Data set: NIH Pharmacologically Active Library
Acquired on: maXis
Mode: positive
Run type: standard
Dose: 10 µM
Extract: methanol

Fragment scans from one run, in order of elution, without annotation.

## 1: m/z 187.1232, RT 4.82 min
55.990 (62), 98.964 (62), 109.992 (43), 113.966 (45), 116.970 (45), 126.965 (57), 129.071 (45), 129.963 (37), 131.995 (55), 134.040 (100), 136.027 (45), 139.993 (52), 141.059 (33), 156.071 (48), 158.004 (9)

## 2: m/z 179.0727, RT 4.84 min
88.003 (100), 95.012 (50), 105.007 (53), 106.012 (59), 108.057 (42), 114.015 (48), 118.019 (36), 119.013 (42), 119.081 (33), 121.032 (47), 121.066 (43), 122.051 (40), 123.020 (42), 132.999 (33), 133.028 (40), 133.063 (42), 134.037 (41), 139.029 (55), 146.975 (35), 149.018 (38), 164.044 (39), 174.965 (33)

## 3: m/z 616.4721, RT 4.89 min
117.089 (93), 133.084 (91), 154.098 (67), 175.129 (47), 224.917 (89), 258.021 (74), 267.018 (84), 279.913 (82), 306.206 (65), 366.875 (58), 368.203 (68), 376.058 (51), 384.121 (54), 385.449 (60), 388.848 (63), 418.018 (58), 424.895 (100), 437.050 (56), 450.898 (58), 469.262 (74), 521.303 (74), 579.827 (75)

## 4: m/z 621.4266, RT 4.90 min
178.118 (78), 206.960 (74), 239.827 (72), 284.876 (74), 299.924 (74), 302.224 (96), 306.983 (94), 318.116 (85), 337.004 (85), 343.838 (80), 374.913 (100), 381.030 (98), 425.843 (81), 429.259 (85), 434.404 (74), 450.378 (85), 487.207 (87), 487.317 (83), 565.519 (87), 573.780 (80), 609.744 (83), 618.271 (81)

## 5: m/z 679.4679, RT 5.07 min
127.858 (10), 189.992 (7), 234.162 (6), 255.900 (6), 270.042 (5), 318.872 (8), 350.259 (6), 387.139 (7), 393.840 (6), 394.805 (5), 471.559 (8), 471.835 (7), 487.312 (6), 488.385 (9), 489.996 (6), 534.841 (9), 537.971 (10), 605.216 (8), 637.391 (7), 670.909 (5), 677.597 (5), 679.458 (100)

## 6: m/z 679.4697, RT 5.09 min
175.137 (55), 239.975 (63), 331.227 (67), 356.884 (60), 365.181 (60), 371.230 (51), 374.689 (54), 423.935 (67), 425.716 (100), 453.056 (64), 505.954 (61), 521.294 (60), 545.350 (51), 551.914 (67), 553.847 (63), 587.236 (54), 612.081 (51), 619.772 (69), 636.005 (58), 656.673 (63), 659.656 (60), 675.304 (57)

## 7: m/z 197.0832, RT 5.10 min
91.058 (30), 105.072 (49), 106.019 (51), 109.069 (36), 118.041 (46), 121.026 (50), 121.066 (30), 133.063 (61), 134.038 (40), 136.058 (20), 138.950 (50), 143.080 (33), 151.077 (100), 167.038 (31), 169.074 (52), 174.968 (47), 177.062 (71), 179.065 (54), 180.073 (43), 181.073 (30)

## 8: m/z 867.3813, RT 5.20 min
155.100 (5), 197.980 (5), 235.092 (6), 337.146 (6), 386.970 (5), 400.476 (5), 404.974 (6), 415.251 (5), 431.294 (6), 437.194 (15), 440.348 (7), 453.167 (100), 454.169 (66), 455.164 (21), 455.533 (6), 456.156 (10), 458.891 (5), 459.181 (5), 487.743 (5), 500.809 (5), 521.130 (6), 621.854 (6)

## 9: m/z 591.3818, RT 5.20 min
188.139 (73), 204.101 (63), 281.059 (53), 294.998 (61), 363.164 (86), 371.046 (56), 371.241 (53), 374.816 (75), 375.861 (86), 437.196 (66), 437.820 (53), 444.169 (81), 451.502 (100), 478.203 (58), 492.047 (63), 499.149 (58), 500.244 (58), 528.183 (78), 545.387 (71), 546.366 (64), 568.490 (91), 589.409 (61)

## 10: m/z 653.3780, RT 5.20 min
166.966 (7), 192.980 (9), 202.121 (9), 209.110 (10), 226.954 (9), 238.141 (7), 259.004 (10), 326.858 (7), 328.891 (7), 355.066 (12), 361.069 (11), 390.148 (9), 393.848 (10), 433.367 (7), 437.190 (100), 438.195 (33), 439.188 (15), 497.195 (12), 505.475 (8), 516.149 (9), 518.163 (7), 523.897 (7)

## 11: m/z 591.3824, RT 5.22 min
133.990 (62), 213.098 (90), 233.043 (82), 280.033 (62), 294.015 (70), 295.187 (57), 385.027 (79), 385.949 (69), 386.787 (77), 424.821 (67), 437.189 (95), 441.171 (82), 445.278 (69), 487.328 (66), 488.465 (100), 490.816 (56), 504.326 (70), 545.362 (97), 546.374 (77), 547.397 (70), 568.396 (98), 569.094 (57)

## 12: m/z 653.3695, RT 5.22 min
193.151 (15), 224.902 (12), 227.077 (9), 240.163 (14), 280.019 (16), 288.955 (13), 323.223 (10), 333.891 (11), 341.149 (10), 348.920 (14), 419.839 (10), 424.953 (10), 432.871 (11), 437.191 (100), 438.201 (39), 439.200 (10), 440.365 (10), 454.947 (13), 520.481 (12), 561.367 (10), 597.272 (9), 623.116 (10)

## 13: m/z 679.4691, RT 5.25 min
123.115 (93), 193.907 (60), 202.101 (84), 263.113 (56), 265.151 (85), 279.061 (100), 287.937 (78), 427.796 (76), 437.189 (78), 438.187 (60), 465.325 (64), 466.309 (65), 466.864 (75), 484.723 (56), 485.776 (62), 515.444 (71), 539.089 (89), 539.218 (60), 552.054 (62), 623.290 (62), 677.450 (93), 677.560 (58)

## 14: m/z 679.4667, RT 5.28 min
107.966 (50), 169.022 (41), 235.165 (44), 267.164 (36), 277.122 (35), 332.902 (32), 361.156 (38), 369.066 (53), 373.976 (43), 375.001 (41), 410.324 (46), 437.195 (32), 437.229 (32), 438.841 (35), 461.255 (46), 511.898 (37), 517.157 (32), 561.771 (33), 624.059 (33), 648.878 (52), 666.076 (32), 677.447 (100)

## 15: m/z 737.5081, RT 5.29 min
100.129 (10), 248.046 (12), 305.934 (9), 308.908 (9), 352.804 (9), 398.928 (10), 400.863 (8), 437.184 (9), 438.199 (8), 460.730 (8), 464.098 (11), 484.772 (9), 487.466 (8), 540.915 (8), 568.106 (9), 580.220 (9), 592.737 (10), 641.256 (15), 642.839 (9), 671.249 (8), 674.988 (8), 737.502 (100)

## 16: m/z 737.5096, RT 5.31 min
107.968 (7), 199.029 (5), 239.054 (8), 259.940 (7), 334.011 (6), 356.996 (6), 437.200 (5), 438.204 (6), 465.197 (6), 509.798 (10), 523.250 (9), 535.136 (7), 536.596 (6), 551.329 (6), 579.352 (9), 621.775 (6), 625.030 (5), 626.529 (7), 632.116 (7), 704.821 (6), 711.590 (6), 737.501 (100)

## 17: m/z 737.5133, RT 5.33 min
107.966 (100), 148.075 (81), 169.020 (68), 197.113 (81), 202.107 (97), 273.184 (66), 299.180 (75), 374.793 (66), 393.074 (63), 460.021 (66), 526.921 (69), 548.720 (78), 569.217 (80), 574.963 (63), 618.553 (90), 645.405 (71), 659.794 (66), 672.415 (68), 710.841 (66), 720.259 (66), 726.501 (71), 735.412 (64)

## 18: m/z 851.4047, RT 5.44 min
107.970 (15), 158.963 (20), 295.094 (22), 328.970 (16), 405.683 (16), 413.105 (17), 422.236 (21), 437.104 (15), 437.189 (100), 437.254 (22), 438.184 (13), 439.225 (15), 440.694 (15), 611.859 (14), 628.690 (14), 631.045 (13), 656.955 (14), 698.699 (19), 707.693 (14), 731.025 (15), 808.004 (27), 849.589 (17)

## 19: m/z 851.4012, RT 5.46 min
135.024 (9), 135.082 (10), 247.936 (8), 314.047 (12), 374.763 (8), 405.074 (8), 419.052 (9), 436.963 (7), 437.117 (8), 437.193 (100), 438.190 (23), 438.258 (8), 440.202 (9), 451.151 (8), 510.175 (10), 560.056 (9), 617.786 (7), 673.799 (8), 675.960 (7), 688.786 (10), 807.980 (7), 816.263 (9)

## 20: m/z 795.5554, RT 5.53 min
102.066 (100), 278.921 (61), 283.072 (70), 319.072 (70), 377.836 (78), 389.064 (81), 425.999 (91), 428.249 (76), 455.236 (56), 474.897 (65), 476.747 (59), 484.167 (98), 496.126 (57), 552.569 (61), 555.802 (65), 565.159 (74), 621.994 (96), 635.182 (72), 654.274 (63), 659.774 (57), 669.132 (81), 707.106 (59)

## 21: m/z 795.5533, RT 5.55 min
129.984 (10), 135.002 (11), 181.971 (9), 220.917 (7), 256.983 (13), 278.885 (10), 315.127 (9), 319.061 (7), 344.827 (8), 375.291 (7), 442.820 (14), 462.834 (11), 515.322 (11), 534.689 (9), 537.943 (12), 574.991 (10), 591.788 (9), 621.706 (9), 728.703 (11), 764.572 (7), 793.480 (8), 795.544 (100)

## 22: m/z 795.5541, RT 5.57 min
140.113 (10), 156.940 (8), 221.009 (9), 264.917 (8), 303.935 (8), 341.854 (8), 343.134 (10), 389.911 (8), 405.009 (8), 425.210 (7), 439.967 (12), 445.276 (9), 447.812 (11), 450.199 (9), 521.161 (8), 589.721 (7), 597.830 (10), 599.183 (7), 620.846 (7), 652.060 (7), 672.662 (9), 795.546 (100)

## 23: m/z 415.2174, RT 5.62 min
55.914 (9), 57.959 (8), 66.949 (9), 91.048 (10), 104.058 (11), 105.070 (17), 107.083 (7), 108.088 (20), 111.076 (9), 119.081 (9), 131.098 (8), 133.064 (100), 134.067 (18), 134.091 (11), 135.089 (8), 144.929 (8), 218.757 (9), 281.141 (9), 295.193 (8), 313.200 (8), 340.957 (8), 413.270 (10)

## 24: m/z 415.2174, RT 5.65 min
84.049 (21), 103.054 (17), 105.073 (16), 108.086 (19), 133.065 (100), 135.068 (15), 142.852 (14), 150.116 (14), 193.996 (22), 202.164 (18), 218.907 (17), 224.070 (16), 245.142 (15), 258.786 (19), 266.894 (17), 272.891 (14), 279.843 (17), 283.115 (19), 296.289 (13), 303.703 (15), 317.293 (13), 358.287 (17)

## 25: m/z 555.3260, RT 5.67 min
118.095 (12), 123.085 (15), 127.889 (12), 156.945 (16), 176.988 (15), 177.083 (16), 187.078 (17), 215.064 (14), 217.197 (15), 219.948 (15), 220.920 (14), 233.055 (14), 233.091 (34), 254.856 (12), 270.126 (15), 277.146 (13), 289.152 (100), 290.159 (28), 307.172 (23), 385.144 (16), 408.884 (15), 436.988 (14)

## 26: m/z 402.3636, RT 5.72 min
67.956 (22), 86.870 (17), 107.046 (18), 133.063 (18), 147.009 (19), 147.115 (20), 158.099 (17), 167.087 (22), 186.086 (18), 195.098 (23), 223.135 (22), 228.137 (17), 276.851 (20), 280.172 (16), 283.264 (100), 284.258 (20), 285.269 (34), 297.132 (19), 309.103 (17), 319.217 (20), 323.316 (17), 340.311 (17)

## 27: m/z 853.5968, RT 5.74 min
104.129 (62), 230.999 (67), 337.113 (71), 389.853 (60), 448.884 (67), 461.008 (77), 491.199 (63), 502.811 (63), 549.849 (77), 581.150 (62), 643.798 (92), 653.449 (63), 654.055 (62), 660.807 (75), 663.700 (83), 677.011 (67), 692.013 (100), 692.950 (60), 702.919 (79), 745.730 (73), 793.283 (67), 850.186 (98)

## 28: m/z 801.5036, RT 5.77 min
185.048 (12), 277.219 (8), 287.138 (12), 289.155 (8), 362.693 (9), 364.842 (12), 376.803 (8), 382.181 (10), 389.048 (9), 424.944 (9), 514.067 (10), 548.122 (11), 551.311 (8), 555.140 (8), 562.905 (11), 587.616 (9), 594.492 (9), 607.245 (11), 630.930 (12), 633.447 (17), 739.201 (9), 801.497 (100)

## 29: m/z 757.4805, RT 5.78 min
158.965 (72), 170.093 (72), 210.956 (84), 336.876 (70), 357.241 (61), 369.889 (72), 407.173 (100), 419.236 (72), 429.745 (75), 443.901 (67), 467.970 (66), 472.774 (80), 501.451 (62), 504.129 (67), 523.755 (67), 525.789 (72), 527.300 (86), 543.789 (77), 594.114 (61), 602.702 (62), 685.343 (67), 755.354 (70)

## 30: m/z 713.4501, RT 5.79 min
199.985 (12), 202.073 (10), 243.115 (15), 273.121 (11), 273.273 (8), 280.016 (10), 354.818 (11), 370.191 (8), 399.994 (8), 419.219 (9), 437.774 (9), 474.229 (8), 499.821 (9), 551.787 (11), 551.820 (10), 569.074 (8), 573.722 (9), 596.367 (9), 615.315 (8), 641.360 (9), 699.389 (8), 713.445 (100)

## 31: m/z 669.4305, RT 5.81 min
127.037 (52), 141.080 (51), 147.019 (40), 156.078 (40), 199.099 (100), 211.761 (50), 213.107 (52), 215.116 (43), 246.096 (54), 278.011 (45), 375.198 (48), 407.172 (100), 407.214 (47), 409.206 (52), 444.513 (48), 445.739 (41), 470.150 (46), 478.155 (43), 597.308 (47), 599.340 (47), 628.078 (47), 662.573 (46)

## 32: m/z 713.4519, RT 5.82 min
117.076 (18), 199.096 (16), 232.095 (13), 269.208 (13), 270.216 (16), 307.081 (12), 307.866 (12), 315.187 (15), 348.893 (16), 407.186 (19), 408.192 (13), 448.850 (14), 452.915 (15), 465.156 (15), 466.167 (17), 473.947 (13), 478.181 (12), 485.078 (12), 522.175 (12), 597.529 (13), 601.325 (13), 713.443 (100)

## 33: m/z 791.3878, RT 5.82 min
147.151 (13), 181.084 (13), 194.023 (15), 231.208 (15), 259.084 (11), 333.225 (17), 353.096 (8), 389.421 (13), 391.226 (16), 398.940 (11), 400.874 (11), 407.177 (100), 408.184 (14), 419.166 (11), 463.922 (8), 469.154 (12), 474.701 (12), 572.750 (10), 605.823 (16), 608.869 (14), 621.814 (10), 692.060 (8)

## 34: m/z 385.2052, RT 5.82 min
101.949 (9), 105.070 (5), 119.083 (8), 123.077 (23), 133.065 (100), 134.073 (8), 135.103 (5), 150.890 (8), 182.912 (14), 184.117 (8), 235.882 (12), 240.175 (7), 252.903 (8), 269.907 (14), 280.209 (7), 281.117 (9), 287.232 (12), 295.125 (8), 297.269 (8), 323.914 (10), 336.850 (7), 357.188 (7)

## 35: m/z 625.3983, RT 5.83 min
58.027 (49), 141.045 (55), 149.096 (66), 155.069 (47), 156.081 (67), 183.098 (45), 199.098 (55), 200.095 (47), 215.084 (47), 243.121 (58), 246.856 (52), 271.158 (69), 287.145 (100), 332.187 (45), 336.401 (66), 351.900 (45), 368.204 (58), 399.318 (69), 513.913 (67), 518.829 (47), 604.820 (48), 609.081 (47)

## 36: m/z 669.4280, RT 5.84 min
156.098 (21), 200.097 (20), 207.140 (18), 273.128 (22), 274.910 (18), 281.052 (27), 281.143 (18), 329.219 (19), 371.172 (22), 372.166 (23), 375.769 (29), 409.198 (18), 419.218 (18), 435.212 (30), 439.842 (17), 445.025 (20), 510.418 (19), 541.077 (23), 626.384 (18), 635.498 (19), 644.955 (20), 669.425 (100)

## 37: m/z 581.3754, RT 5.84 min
126.970 (85), 170.084 (92), 171.062 (83), 187.092 (74), 194.004 (74), 202.073 (72), 214.116 (77), 218.066 (75), 229.103 (70), 240.101 (83), 243.114 (85), 259.113 (81), 271.177 (87), 288.911 (72), 303.141 (74), 317.045 (81), 334.775 (75), 371.966 (89), 405.230 (70), 447.923 (75), 489.828 (100), 507.391 (77)

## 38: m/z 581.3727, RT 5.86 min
98.031 (8), 127.035 (6), 142.054 (6), 172.063 (10), 174.045 (6), 199.090 (6), 203.953 (7), 215.089 (12), 230.111 (6), 243.117 (14), 244.127 (7), 245.124 (9), 268.813 (7), 271.151 (9), 287.143 (6), 304.141 (7), 331.177 (11), 332.895 (8), 375.198 (6), 469.239 (7), 563.245 (6), 581.364 (100)

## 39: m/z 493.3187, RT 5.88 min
142.066 (9), 165.133 (10), 171.065 (8), 191.058 (9), 199.105 (8), 200.098 (10), 221.272 (9), 228.101 (10), 253.159 (10), 262.175 (10), 264.203 (8), 287.141 (10), 287.259 (8), 310.291 (8), 320.827 (8), 330.843 (9), 336.266 (10), 383.162 (8), 392.026 (8), 401.166 (8), 471.663 (9), 493.313 (100)

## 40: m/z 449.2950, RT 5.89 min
111.038 (14), 119.120 (17), 123.074 (13), 128.042 (12), 141.029 (14), 156.073 (15), 169.020 (11), 171.057 (13), 171.104 (16), 190.121 (12), 219.075 (13), 227.990 (12), 231.768 (12), 240.987 (13), 246.066 (12), 247.094 (16), 269.927 (13), 309.170 (16), 333.022 (13), 333.226 (14), 408.743 (15), 449.290 (100)

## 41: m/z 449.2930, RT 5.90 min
132.078 (42), 136.955 (41), 156.068 (39), 179.993 (54), 199.102 (36), 218.098 (45), 221.148 (39), 240.883 (45), 240.978 (36), 241.946 (39), 243.124 (44), 273.013 (39), 280.069 (39), 293.974 (37), 298.063 (36), 308.163 (38), 309.051 (36), 351.132 (68), 369.136 (46), 411.836 (57), 414.174 (41), 449.288 (100)

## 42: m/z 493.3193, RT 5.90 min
97.862 (25), 155.066 (26), 156.950 (37), 176.034 (25), 194.117 (26), 221.054 (29), 244.865 (32), 263.967 (31), 272.885 (24), 286.087 (29), 298.173 (24), 312.349 (36), 325.101 (28), 332.184 (28), 347.116 (31), 357.128 (29), 366.136 (29), 370.148 (33), 384.157 (27), 387.143 (24), 428.130 (25), 493.315 (100)

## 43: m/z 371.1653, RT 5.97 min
46.030 (7), 53.950 (8), 55.076 (8), 65.903 (5), 79.967 (6), 98.131 (6), 100.112 (29), 101.131 (8), 129.895 (6), 133.074 (6), 142.068 (8), 142.158 (100), 143.164 (29), 202.179 (33), 203.172 (7), 212.094 (9), 222.031 (6), 234.853 (6), 267.184 (7), 309.135 (6), 353.159 (6)

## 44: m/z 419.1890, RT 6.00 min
145.018 (51), 167.997 (43), 188.076 (37), 205.121 (24), 212.146 (49), 237.843 (30), 250.088 (43), 271.125 (39), 274.970 (27), 285.095 (36), 293.227 (26), 295.197 (33), 296.330 (36), 302.869 (39), 325.234 (35), 326.046 (57), 372.989 (46), 376.792 (42), 394.200 (30), 402.323 (38), 417.242 (29), 419.188 (100)

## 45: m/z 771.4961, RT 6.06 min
132.833 (57), 156.076 (100), 287.144 (82), 303.142 (98), 303.922 (55), 327.146 (82), 332.187 (82), 335.791 (57), 363.922 (82), 371.145 (75), 408.787 (63), 416.867 (67), 418.950 (82), 465.789 (88), 468.326 (94), 492.779 (63), 504.772 (94), 567.664 (73), 578.523 (86), 602.706 (63), 629.386 (86), 665.999 (100)

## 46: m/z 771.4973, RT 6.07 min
151.147 (11), 155.068 (12), 156.091 (11), 216.924 (14), 243.127 (8), 335.919 (8), 346.822 (11), 362.913 (8), 371.164 (9), 371.974 (9), 372.957 (8), 375.190 (8), 391.182 (9), 394.318 (9), 403.229 (8), 429.023 (9), 456.314 (9), 547.550 (10), 587.365 (11), 685.337 (11), 685.379 (18), 771.487 (100)

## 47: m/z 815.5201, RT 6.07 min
140.073 (12), 168.849 (17), 286.885 (11), 292.161 (12), 309.194 (13), 321.040 (13), 371.152 (12), 374.677 (12), 384.035 (12), 407.890 (13), 490.207 (11), 510.728 (11), 571.698 (13), 577.145 (12), 593.871 (17), 627.819 (12), 663.659 (11), 669.018 (12), 726.919 (11), 729.384 (11), 771.140 (13), 815.511 (100)

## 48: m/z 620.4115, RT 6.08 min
133.081 (66), 230.923 (66), 253.897 (68), 254.859 (91), 275.835 (100), 290.120 (85), 292.923 (92), 305.172 (79), 336.142 (91), 389.723 (75), 394.322 (53), 419.508 (58), 427.968 (62), 433.002 (68), 459.363 (58), 462.791 (81), 539.287 (60), 542.059 (74), 556.106 (77), 580.310 (74), 591.385 (72), 620.410 (60)

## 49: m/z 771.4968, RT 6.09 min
136.009 (7), 199.099 (7), 205.885 (6), 218.075 (5), 303.128 (6), 318.162 (8), 374.978 (6), 499.474 (6), 507.300 (8), 545.020 (5), 569.920 (6), 589.326 (5), 671.409 (6), 677.286 (6), 685.369 (8), 687.367 (5), 716.366 (7), 732.398 (6), 749.006 (7), 749.600 (6), 769.500 (6), 771.488 (100)

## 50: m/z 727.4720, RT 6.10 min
171.065 (75), 199.085 (82), 200.952 (68), 202.076 (77), 245.875 (67), 259.113 (82), 261.106 (96), 284.255 (72), 287.151 (91), 331.190 (74), 376.209 (70), 411.085 (79), 420.178 (84), 478.121 (100), 479.234 (77), 500.770 (91), 507.271 (88), 530.991 (65), 579.760 (65), 583.278 (74), 614.708 (67), 669.389 (68)

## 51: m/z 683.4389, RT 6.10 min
111.042 (12), 129.993 (14), 194.931 (9), 199.094 (10), 216.101 (16), 228.122 (11), 232.105 (13), 243.124 (9), 283.031 (12), 301.134 (12), 405.167 (12), 406.301 (9), 463.143 (10), 479.188 (10), 483.182 (9), 503.262 (10), 557.290 (9), 597.291 (12), 597.327 (11), 619.524 (10), 620.183 (9), 683.440 (100)

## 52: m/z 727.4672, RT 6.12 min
142.070 (7), 156.071 (6), 164.918 (6), 170.090 (6), 231.920 (5), 259.132 (6), 303.142 (10), 315.710 (6), 331.171 (6), 366.807 (5), 371.169 (6), 391.195 (11), 447.154 (8), 449.373 (6), 463.233 (10), 463.265 (7), 467.126 (5), 507.298 (5), 623.290 (6), 642.340 (5), 659.340 (5), 727.458 (100)

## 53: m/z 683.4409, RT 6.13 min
111.038 (8), 127.033 (4), 134.071 (5), 137.816 (5), 169.082 (5), 199.093 (5), 200.103 (4), 287.139 (6), 314.135 (4), 331.167 (4), 331.212 (5), 340.073 (6), 405.176 (6), 409.182 (4), 503.253 (4), 597.327 (15), 598.324 (7), 598.363 (4), 618.722 (4), 668.699 (4), 671.286 (4), 683.431 (100)

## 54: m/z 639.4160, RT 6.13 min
99.041 (36), 170.093 (27), 171.055 (28), 171.075 (27), 204.978 (27), 215.085 (30), 284.957 (31), 288.134 (28), 301.145 (100), 303.128 (31), 331.172 (31), 361.185 (74), 361.225 (27), 362.194 (56), 366.243 (29), 371.199 (36), 375.197 (36), 516.330 (32), 537.152 (29), 553.296 (42), 553.347 (30), 554.284 (38)

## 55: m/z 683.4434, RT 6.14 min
129.993 (72), 139.069 (78), 156.073 (75), 157.030 (80), 159.114 (90), 200.097 (73), 227.119 (72), 232.087 (82), 259.111 (87), 262.094 (75), 280.216 (83), 309.916 (77), 331.150 (72), 331.179 (90), 335.256 (72), 353.130 (95), 371.180 (80), 403.233 (75), 555.032 (98), 597.321 (100), 611.342 (87), 624.861 (77)

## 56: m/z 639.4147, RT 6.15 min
113.065 (4), 155.069 (3), 171.056 (5), 183.109 (3), 199.094 (3), 200.099 (3), 213.121 (3), 257.127 (3), 287.148 (3), 301.148 (5), 301.177 (3), 331.169 (3), 374.840 (3), 375.191 (5), 391.187 (4), 394.247 (3), 473.714 (3), 513.268 (4), 533.911 (4), 553.293 (10), 634.876 (3), 639.406 (100)

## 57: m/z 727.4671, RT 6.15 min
161.114 (13), 164.915 (13), 211.191 (12), 214.070 (17), 287.145 (11), 294.141 (17), 353.204 (11), 367.119 (14), 447.156 (9), 448.858 (13), 457.217 (11), 472.683 (11), 479.244 (10), 481.796 (15), 487.589 (12), 492.493 (12), 597.383 (9), 650.096 (9), 685.419 (10), 686.415 (11), 721.243 (11), 727.460 (100)

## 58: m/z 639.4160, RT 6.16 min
127.033 (6), 131.041 (3), 155.072 (3), 157.090 (3), 171.061 (4), 183.093 (5), 199.094 (5), 200.107 (5), 215.080 (5), 232.879 (4), 271.116 (3), 271.150 (3), 287.143 (4), 293.241 (3), 301.150 (5), 303.150 (5), 365.116 (3), 391.203 (5), 513.266 (5), 553.304 (6), 554.306 (4), 639.408 (100)

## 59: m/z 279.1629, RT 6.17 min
76.940 (7), 103.874 (7), 106.025 (10), 108.068 (11), 113.073 (12), 121.028 (25), 122.031 (9), 132.848 (9), 132.900 (7), 145.109 (7), 149.023 (100), 150.030 (16), 150.812 (4), 151.023 (9), 160.904 (6), 178.073 (4), 182.100 (6), 183.090 (4), 187.926 (6), 195.098 (8), 205.018 (5), 226.035 (13)

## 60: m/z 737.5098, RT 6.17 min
175.111 (13), 228.950 (12), 271.099 (15), 282.958 (12), 294.855 (16), 310.158 (13), 332.042 (8), 354.096 (10), 391.175 (10), 397.154 (14), 462.407 (17), 494.983 (14), 559.035 (13), 568.278 (9), 582.754 (14), 594.047 (11), 627.217 (11), 650.680 (15), 696.403 (9), 735.467 (10), 735.548 (9), 737.502 (100)

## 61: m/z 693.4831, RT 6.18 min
233.198 (10), 238.083 (9), 265.213 (8), 324.223 (8), 328.913 (10), 347.999 (9), 358.307 (8), 359.838 (8), 368.830 (10), 419.179 (18), 436.980 (8), 474.915 (8), 494.018 (8), 499.168 (11), 506.205 (9), 569.949 (8), 580.182 (10), 589.969 (10), 597.316 (8), 611.270 (8), 672.436 (11), 693.477 (100)

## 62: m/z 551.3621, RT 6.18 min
112.045 (11), 154.091 (12), 155.069 (10), 157.082 (10), 171.062 (20), 199.104 (13), 231.899 (11), 244.131 (12), 258.034 (13), 289.843 (10), 303.153 (18), 304.360 (11), 432.386 (13), 432.817 (12), 465.239 (17), 480.697 (11), 489.895 (11), 491.160 (12), 495.289 (10), 507.307 (10), 530.849 (13), 551.354 (100)

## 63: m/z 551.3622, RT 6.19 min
111.044 (29), 115.964 (25), 154.103 (29), 174.056 (25), 187.090 (30), 190.052 (27), 199.098 (28), 202.090 (27), 225.090 (31), 232.093 (35), 243.118 (30), 287.166 (33), 303.139 (26), 327.064 (34), 354.883 (25), 400.819 (25), 411.473 (26), 447.199 (39), 447.763 (30), 465.249 (100), 520.055 (26), 549.351 (28)
